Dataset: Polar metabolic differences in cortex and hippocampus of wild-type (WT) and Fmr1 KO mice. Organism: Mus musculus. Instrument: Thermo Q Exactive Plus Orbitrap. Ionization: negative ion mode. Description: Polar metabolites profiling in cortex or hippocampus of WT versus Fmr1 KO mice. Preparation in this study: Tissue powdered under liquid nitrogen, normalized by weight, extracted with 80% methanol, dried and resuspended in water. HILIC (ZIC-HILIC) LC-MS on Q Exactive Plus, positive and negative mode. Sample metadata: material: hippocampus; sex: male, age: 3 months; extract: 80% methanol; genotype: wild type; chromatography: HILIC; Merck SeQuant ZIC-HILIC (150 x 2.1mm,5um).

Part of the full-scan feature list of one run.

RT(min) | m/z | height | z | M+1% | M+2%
1.40 | 854.499 | 5.1e4 | - | - | -
1.40 | 460.242 | 3.9e4 | - | - | -
1.40 | 98.284 | 3.8e4 | - | - | -
1.40 | 91.507 | 3.5e4 | - | - | -
1.40 | 402.745 | 1.1e5 | - | - | -
1.40 | 474.257 | 9.9e4 | 2 | 54 | -
1.40 | 432.756 | 6.7e4 | - | - | -
1.40 | 462.257 | 6.0e4 | 2 | 55 | -
1.40 | 424.252 | 4.7e4 | 2 | 35 | -
1.40 | 486.257 | 4.2e4 | - | - | -
1.40 | 373.245 | 3.3e4 | - | - | -
1.42 | 882.528 | 2.6e5 | - | - | -
1.42 | 92.839 | 2.2e5 | - | - | -
1.42 | 809.515 | 2.1e5 | - | - | -
1.42 | 820.527 | 1.7e5 | - | - | -
1.42 | 808.511 | 1.6e5 | - | - | -
1.42 | 362.714 | 1.3e5 | 2 | 52 | -
1.42 | 860.594 | 1.3e5 | 1 | 62 | -
1.42 | 721.504 | 1.1e5 | 1 | 37 | -
1.42 | 856.510 | 9.7e4 | - | - | -
1.42 | 403.753 | 9.6e4 | 2 | 49 | -
1.42 | 876.588 | 9.1e4 | 1 | 64 | -
1.42 | 821.543 | 8.9e4 | - | - | -
1.42 | 758.498 | 8.5e4 | - | - | -
1.42 | 855.504 | 7.2e4 | - | - | -
1.42 | 753.447 | 6.4e4 | - | - | -
1.42 | 349.242 | 5.8e4 | - | - | -
1.42 | 910.556 | 5.5e4 | - | - | -
1.42 | 367.358 | 5.1e4 | - | - | -
1.42 | 92.837 | 5.0e4 | - | - | -
1.42 | 596.472 | 4.9e4 | - | - | -
1.42 | 861.548 | 4.7e4 | - | - | -
1.42 | 767.499 | 4.6e4 | - | - | -
1.42 | 507.369 | 4.3e4 | - | - | -
1.42 | 871.535 | 4.3e4 | - | - | -
1.42 | 95.393 | 4.3e4 | - | - | -
1.42 | 264.140 | 3.8e4 | - | - | -
1.42 | 866.517 | 3.4e4 | - | - | -
1.42 | 395.389 | 3.4e4 | - | - | -
1.42 | 430.758 | 3.3e4 | - | - | -
1.42 | 917.541 | 3.1e4 | - | - | -
1.43 | 415.753 | 2.7e5 | 2 | 51 | -
1.43 | 641.091 | 1.6e5 | 1 | 34 | 15
1.43 | 463.265 | 1.6e5 | 2 | 45 | -
1.43 | 440.761 | 1.2e5 | 2 | 61 | -
1.43 | 489.278 | 8.3e4 | 1 | 28 | -
1.43 | 451.452 | 4.4e4 | - | - | -
1.43 | 409.405 | 4.0e4 | - | - | -
1.43 | 474.362 | 4.0e4 | - | - | -
1.43 | 463.288 | 3.5e4 | - | - | -
1.43 | 507.515 | 3.4e4 | - | - | -
1.43 | 391.226 | 3.3e4 | - | - | -
1.43 | 438.798 | 3.2e4 | - | - | -
1.45 | 850.574 | 3.5e5 | 1 | 50 | 15
1.45 | 418.777 | 3.2e5 | 2 | 56 | -
1.45 | 904.620 | 2.0e5 | 1 | 58 | -
1.45 | 881.520 | 1.8e5 | - | - | -
1.45 | 98.508 | 1.8e5 | - | - | -
1.45 | 661.440 | 1.5e5 | 1 | 61 | -
1.45 | 782.501 | 1.2e5 | - | - | -
1.45 | 816.576 | 1.1e5 | 1 | 49 | -
1.45 | 769.504 | 8.8e4 | - | - | -
1.45 | 98.394 | 8.3e4 | - | - | -
1.45 | 423.750 | 8.1e4 | 1 | 20 | -
1.45 | 449.249 | 7.2e4 | 2 | 37 | -
1.45 | 410.767 | 6.7e4 | 2 | 40 | -
1.45 | 879.502 | 6.2e4 | - | - | -
1.45 | 84.503 | 6.0e4 | - | - | -
1.45 | 355.322 | 6.0e4 | - | - | -
1.45 | 774.532 | 6.0e4 | - | - | -
1.45 | 90.060 | 5.5e4 | - | - | -
1.45 | 403.247 | 5.4e4 | - | - | -
1.45 | 438.745 | 4.8e4 | - | - | -
1.45 | 417.241 | 4.7e4 | - | - | -
1.45 | 734.499 | 4.6e4 | - | - | -
1.45 | 391.753 | 3.9e4 | - | - | -
1.45 | 379.247 | 3.3e4 | - | - | -
1.45 | 501.235 | 3.1e4 | - | - | -
1.45 | 690.905 | 3.0e5 | 2 | 92 | -
1.45 | 589.365 | 2.6e5 | 2 | 61 | -
1.45 | 443.247 | 1.1e5 | - | - | -
1.45 | 367.231 | 7.2e4 | - | - | -
1.45 | 506.531 | 6.7e4 | - | - | -
1.45 | 381.247 | 6.4e4 | - | - | -
1.45 | 499.270 | 6.4e4 | - | - | -
1.45 | 425.258 | 5.2e4 | - | - | -
1.45 | 478.499 | 4.6e4 | - | - | -
1.45 | 433.215 | 4.3e4 | - | - | -
1.45 | 423.421 | 4.1e4 | - | - | -
1.45 | 381.374 | 4.0e4 | - | - | -
1.45 | 437.436 | 3.8e4 | - | - | -
1.45 | 605.377 | 3.7e4 | - | - | -
1.47 | 891.645 | 2.4e5 | - | - | -
1.47 | 806.501 | 2.2e5 | - | - | -
1.47 | 165.040 | 2.2e5 | - | - | -
1.47 | 239.059 | 1.5e5 | - | - | -
1.47 | 814.560 | 1.4e5 | - | - | -
1.47 | 353.215 | 1.4e5 | - | - | -
1.47 | 85.771 | 1.4e5 | - | - | -
1.47 | 608.321 | 1.4e5 | - | - | -
1.47 | 92.726 | 1.1e5 | - | - | -
1.47 | 87.618 | 1.1e5 | - | - | -
1.47 | 407.257 | 1.0e5 | - | - | -
1.47 | 585.330 | 9.6e4 | 1 | 59 | -
1.47 | 307.195 | 9.1e4 | - | - | -
1.47 | 515.265 | 8.9e4 | - | - | -
1.47 | 419.257 | 8.8e4 | - | - | -
1.47 | 177.055 | 8.4e4 | - | - | -
1.47 | 909.551 | 8.1e4 | - | - | -
1.47 | 87.394 | 7.6e4 | - | - | -
1.47 | 689.897 | 7.4e4 | - | - | -
1.47 | 342.199 | 7.2e4 | - | - | -
1.47 | 370.278 | 5.9e4 | - | - | -
1.47 | 383.353 | 5.9e4 | 1 | 32 | -
1.47 | 366.745 | 5.7e4 | - | - | -
1.47 | 446.331 | 4.9e4 | - | - | -
1.47 | 325.311 | 4.8e4 | - | - | -
1.47 | 98.619 | 4.6e4 | - | - | -
1.47 | 254.249 | 3.5e4 | - | - | -
1.47 | 481.246 | 3.1e5 | - | - | -
1.47 | 311.295 | 2.6e5 | 1 | 25 | -
1.47 | 283.251 | 1.5e5 | - | - | -
1.47 | 223.028 | 1.5e5 | - | - | -
1.47 | 477.728 | 1.3e5 | - | - | -
1.47 | 380.759 | 1.3e5 | 2 | 47 | -
1.47 | 435.288 | 8.2e4 | 1 | 30 | -
1.47 | 475.263 | 7.6e4 | - | - | -
1.47 | 419.780 | 7.1e4 | - | - | -
1.47 | 673.481 | 6.5e4 | - | - | -
1.47 | 409.311 | 3.6e4 | - | - | -
1.47 | 336.327 | 3.3e4 | - | - | -
1.47 | 636.352 | 3.3e4 | - | - | -
1.49 | 85.827 | 2.3e5 | - | - | -
1.49 | 965.516 | 2.1e5 | 1 | 51 | -
1.49 | 802.943 | 1.9e5 | 2 | 56 | -
1.49 | 296.296 | 7.9e4 | - | - | -
1.49 | 152.995 | 7.4e4 | - | - | -
1.49 | 475.698 | 5.4e4 | - | - | -
1.49 | 436.169 | 4.7e4 | - | - | -
1.49 | 489.746 | 4.5e4 | - | - | -
1.49 | 378.745 | 4.3e4 | - | - | -
1.49 | 329.047 | 3.6e4 | - | - | -
1.50 | 483.227 | 1.5e5 | - | - | -
1.50 | 450.184 | 1.3e5 | - | - | -
1.50 | 485.280 | 9.8e4 | - | - | -
1.50 | 690.398 | 8.3e4 | - | - | -
1.50 | 282.280 | 4.9e4 | - | - | -
1.50 | 423.222 | 4.2e4 | - | - | -
1.50 | 467.734 | 4.0e4 | - | - | -
1.50 | 283.290 | 3.8e4 | - | - | -
1.50 | 435.206 | 3.2e4 | - | - | -
1.50 | 516.268 | 3.2e4 | - | - | -
1.52 | 313.079 | 8.4e4 | - | - | -
1.52 | 563.783 | 8.2e4 | - | - | -
1.52 | 496.234 | 7.9e4 | 2 | 78 | -
1.52 | 733.905 | 7.6e4 | - | - | -
1.52 | 434.189 | 5.7e4 | - | - | -
1.52 | 463.211 | 5.1e4 | - | - | -
1.52 | 441.719 | 4.1e4 | - | - | -
1.52 | 474.690 | 3.8e4 | - | - | -
1.52 | 337.205 | 1.7e5 | - | - | -
1.52 | 513.236 | 1.7e5 | 2 | 76 | -
1.52 | 461.735 | 1.5e5 | 2 | 54 | -
1.52 | 328.184 | 1.3e5 | - | - | -
1.52 | 480.742 | 6.6e4 | - | - | -
1.52 | 388.158 | 5.3e4 | - | - | -
1.52 | 309.280 | 4.8e4 | - | - | -
1.52 | 489.244 | 4.7e4 | - | - | -
1.52 | 499.221 | 4.4e4 | - | - | -
1.52 | 647.465 | 3.3e4 | - | - | -
1.54 | 85.772 | 3.4e5 | - | - | -
1.54 | 481.749 | 3.3e5 | - | - | -
1.54 | 802.440 | 3.1e5 | 1 | 34 | -
1.54 | 477.226 | 2.2e5 | - | - | -
1.54 | 757.917 | 2.1e5 | 2 | 74 | -
1.54 | 381.231 | 1.2e5 | - | - | -
1.54 | 85.883 | 1.1e5 | - | - | -
1.54 | 407.784 | 1.1e5 | 2 | 77 | -
1.54 | 104.278 | 9.7e4 | - | - | -
1.54 | 700.438 | 8.3e4 | - | - | -
1.54 | 908.641 | 6.9e4 | - | - | -
1.54 | 81.658 | 6.8e4 | - | - | -
1.54 | 485.682 | 5.7e4 | - | - | -
1.54 | 303.657 | 5.7e4 | - | - | -
1.54 | 346.693 | 5.5e4 | - | - | -
1.54 | 85.660 | 5.0e4 | - | - | -
1.54 | 286.273 | 4.3e4 | - | - | -
1.54 | 431.280 | 3.9e4 | - | - | -
1.55 | 590.310 | 1.0e5 | - | - | -
1.55 | 335.189 | 8.6e4 | - | - | -
1.55 | 625.654 | 7.5e4 | 3 | 62 | -
1.55 | 321.174 | 6.8e4 | - | - | -
1.55 | 297.047 | 6.1e4 | - | - | -
1.55 | 687.425 | 6.0e4 | - | - | -
1.55 | 398.230 | 5.6e4 | - | - | -
1.57 | 952.499 | 2.5e5 | 2 | 122 | -
1.57 | 321.211 | 2.4e5 | 1 | 24 | -
1.57 | 937.477 | 2.0e5 | 2 | 79 | -
1.57 | 457.247 | 1.7e5 | 1 | 29 | -
1.57 | 101.831 | 1.5e5 | - | - | -
